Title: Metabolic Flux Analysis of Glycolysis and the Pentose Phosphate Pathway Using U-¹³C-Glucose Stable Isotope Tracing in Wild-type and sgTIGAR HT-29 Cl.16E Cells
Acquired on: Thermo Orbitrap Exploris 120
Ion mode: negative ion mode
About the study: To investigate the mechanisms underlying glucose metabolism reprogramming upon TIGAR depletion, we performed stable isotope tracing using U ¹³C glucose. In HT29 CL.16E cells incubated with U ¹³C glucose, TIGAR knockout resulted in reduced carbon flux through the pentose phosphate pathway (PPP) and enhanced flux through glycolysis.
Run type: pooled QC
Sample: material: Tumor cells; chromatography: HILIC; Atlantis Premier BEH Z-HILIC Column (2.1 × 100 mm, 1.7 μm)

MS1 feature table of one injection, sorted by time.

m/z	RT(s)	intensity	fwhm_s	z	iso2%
423.9928	385	1.5e5	4	-	-
604.0699	385	1.2e6	3	1	5
272.8832	385	4.1e5	12	-	-
626.0518	385	2.5e5	3	1	-
352.0455	385	1.7e5	3	-	-
192.9113	385	1.5e5	11	-	-
196.9035	385	1.4e5	12	-	-
195.9058	386	4.6e5	12	-	-
176.8952	386	1.6e5	12	-	-
117.9287	386	1.5e5	11	-	-
136.8917	387	1.4e5	16	-	-
71.0139	387	1.8e5	6	-	-
764.0501	388	8.8e5	3	1	6
846.0520	388	1.7e5	3	1	-
82.4527	388	1.6e5	3	-	-
862.0262	388	1.4e5	3	1	-
364.9609	388	1.2e5	7	-	-
663.9839	388	2.1e5	3	1	-
283.0285	388	1.6e5	11	-	-
172.9579	388	1.3e5	13	-	-
146.9660	389	7.9e5	6	-	-
154.0622	389	1.4e5	10	-	-
143.9914	389	2.6e5	7	-	-
282.9577	389	1.8e5	8	-	-
305.0231	389	1.6e5	8	-	-
116.9285	390	1.2e6	8	-	-
223.0201	390	1.2e5	8	-	-
88.9880	391	3.3e5	4	-	-
87.0087	391	7.7e5	2	-	-
632.0951	391	1.6e5	4	-	-
85.0294	392	6.9e5	2	-	-
611.1157	392	2.6e5	4	-	-
304.5529	392	2.2e5	4	-	-
548.9055	392	1.7e5	3	-	-
646.8746	392	1.5e5	4	-	-
712.9008	392	1.4e5	4	-	-
602.9070	392	4.3e5	4	1	-
624.8891	392	3.2e5	4	1	28
371.9741	392	1.3e5	3	-	-
78.9590	393	1.2e6	3	-	-
293.9969	393	8.0e5	3	-	-
337.0404	393	7.8e5	4	-	-
608.9155	393	6.8e5	4	1	20
372.9706	393	5.2e5	3	1	-
145.0268	393	3.2e5	2	-	-
537.9045	393	3.1e5	3	2	-
160.0377	393	2.4e5	3	-	-
191.0307	393	2.3e5	2	-	-
336.0441	393	2.0e5	3	-	-
385.0070	393	2.0e5	3	-	-
146.0346	393	1.9e5	3	-	-
630.8982	393	1.9e5	4	-	-
776.8809	393	1.4e5	3	-	-
133.0268	393	1.3e5	3	-	-
690.9179	393	1.3e5	4	-	-
93.0206	393	9.3e5	2	-	-
768.8955	393	6.0e5	3	2	-
779.8875	393	4.7e5	3	2	-
746.9159	393	4.6e5	3	2	-
84.9906	393	4.0e5	2	-	-
168.9992	393	3.5e5	6	-	-
1010.8776	393	2.8e5	3	1	31
323.0286	393	2.6e5	4	-	-
1021.8661	393	2.1e5	2	-	-
1032.8556	393	1.9e5	3	2	-
522.9403	393	1.9e5	5	-	-
184.9547	393	1.9e5	4	-	-
790.8780	393	1.9e5	3	2	-
999.8894	393	1.8e5	2	2	-
801.8666	393	1.7e5	2	1	-
523.9126	393	1.7e5	3	-	-
118.0159	393	1.5e5	2	-	-
545.8922	393	1.4e5	3	-	-
549.3967	393	1.3e5	2	-	-
828.8713	393	1.3e5	3	2	-
515.9238	393	9.5e5	3	2	-
505.9294	393	6.8e5	4	2	-
757.9057	393	6.3e5	3	2	-
252.9602	393	6.1e5	6	-	-
411.9155	393	2.2e5	8	-	-
424.9643	393	2.1e5	8	-	-
527.4144	393	2.1e5	4	-	-
765.8940	393	1.8e5	3	1	-
988.9010	393	1.5e5	3	-	-
73.0295	394	8.7e5	4	-	-
520.9171	394	2.0e5	4	-	-
811.0096	394	8.1e5	3	2	-
821.9995	394	6.9e5	2	2	-
832.9891	394	4.1e5	2	2	-
843.9809	394	2.1e5	2	2	-
230.4586	394	2.0e5	3	-	-
539.8785	394	1.9e5	8	-	-
101.0244	394	1.8e5	10	-	-
273.4646	394	1.4e5	3	-	-
569.0284	395	9.4e5	6	2	-
580.0195	395	5.4e5	3	2	-
800.0219	395	5.1e5	3	2	-
886.5966	395	3.7e5	6	2	-
897.0871	395	2.9e5	2	-	-
591.0107	395	2.0e5	3	-	-
516.1138	395	1.3e5	2	-	-
260.9669	395	1.2e5	3	-	-
85.0294	395	1.1e6	9	-	-
610.1127	395	1.0e6	4	-	-
554.1233	395	5.8e5	3	1	-
461.9244	395	3.3e5	7	-	-
353.0045	395	3.2e5	4	-	-
130.9986	396	7.5e5	10	-	-
875.1044	396	5.7e5	6	2	-
184.9855	396	5.2e5	4	-	-
70.3477	396	3.0e5	3	-	-
412.9115	396	2.3e5	5	-	-
853.1292	396	1.8e5	5	-	-
256.2362	396	1.3e5	20	-	-
711.0699	396	3.6e5	4	-	-
297.0612	396	3.3e5	3	-	-
484.9858	396	2.1e5	8	-	-
877.1065	396	1.8e5	5	-	-
112.0233	396	1.6e5	8	-	-
606.9712	396	1.4e5	3	-	-
93.0206	397	1.2e6	3	-	-
143.0462	397	1.0e6	4	-	-
635.1239	397	7.3e5	7	-	-
316.0609	397	7.2e5	5	-	-
649.1005	397	6.4e5	7	-	-
145.0268	397	4.7e5	3	-	-
210.0883	397	4.5e5	4	-	-
203.0740	397	4.4e5	4	-	-
442.9748	397	3.8e5	7	-	-
80.0016	397	3.5e5	4	-	-
179.0462	397	3.2e5	5	-	-
152.7881	397	2.9e5	5	-	-
174.0125	397	2.7e5	10	-	-
235.9736	397	2.6e5	9	-	-
121.0156	397	2.2e5	5	-	-
288.0660	397	1.8e5	5	-	-
160.0073	397	1.6e5	3	-	-
96.9696	397	8.0e5	11	-	-
482.1022	397	5.6e5	4	-	-
273.0017	397	3.0e5	5	-	-
560.0375	397	2.9e5	5	-	-
893.0732	397	2.7e5	5	-	-
326.0430	397	2.6e5	6	-	-
586.4990	397	2.0e5	7	-	-
298.1293	397	1.8e5	4	-	-
98.0247	397	1.8e5	8	-	-
154.9986	397	1.7e5	9	-	-
217.0161	397	1.6e5	9	-	-
146.0459	397	1.5e5	3	-	-
883.0910	397	1.5e5	5	-	-
201.0709	397	9.8e5	6	1	-
454.5718	397	2.7e5	3	-	-
197.0567	397	2.5e5	4	-	-
192.0175	397	1.6e5	3	-	-
278.8716	397	1.4e5	8	-	-
334.5273	398	4.5e5	3	-	-
886.0952	398	3.6e5	7	-	-
70.3479	398	3.4e5	4	-	-
286.0502	398	3.0e5	5	-	-
636.1259	398	2.9e5	5	-	-
95.0251	398	2.6e5	6	-	-
876.6045	398	2.4e5	5	-	-
482.9381	398	1.7e5	2	-	-
84.9906	398	6.1e5	4	-	-
96.0203	398	3.4e5	4	-	-
112.9856	398	3.0e5	71	-	-
135.0425	398	3.0e5	8	-	-
160.0378	398	2.8e5	4	-	-
316.5613	398	2.4e5	5	-	-
96.0091	398	2.1e5	7	-	-
158.9390	398	1.9e5	7	-	-
570.5276	398	1.4e5	4	-	-
361.9960	399	9.2e5	3	-	-
538.0215	399	2.5e5	3	-	-
887.1685	399	2.2e5	4	-	-
894.0781	399	2.1e5	3	-	-
362.9950	399	2.1e5	6	-	-
93.0094	399	2.0e5	120	-	-
522.9405	399	2.0e5	2	-	-
779.1269	399	1.8e5	3	-	-
353.0293	399	1.6e5	3	-	-
113.0130	399	1.6e5	9	-	-
74.3404	399	1.3e5	3	-	-
593.1337	399	1.3e5	3	-	-
671.0548	399	5.5e5	3	1	-
363.9914	399	4.8e5	3	-	-
156.9363	399	4.4e5	4	-	-
650.0967	399	4.4e5	3	-	-
586.9968	399	3.4e5	3	-	-
585.9979	399	3.2e5	7	-	-
147.0299	399	3.2e5	10	-	-
74.1188	399	2.8e5	3	-	-
892.0748	399	2.2e5	6	2	-
232.9536	399	1.5e5	3	-	-
226.9418	400	1.0e6	4	-	-
689.0459	400	5.2e5	3	1	56
651.0943	400	3.4e5	6	-	-
148.9645	400	3.1e5	5	-	-
335.0249	400	2.7e5	3	-	-
661.0842	400	1.8e5	3	-	-
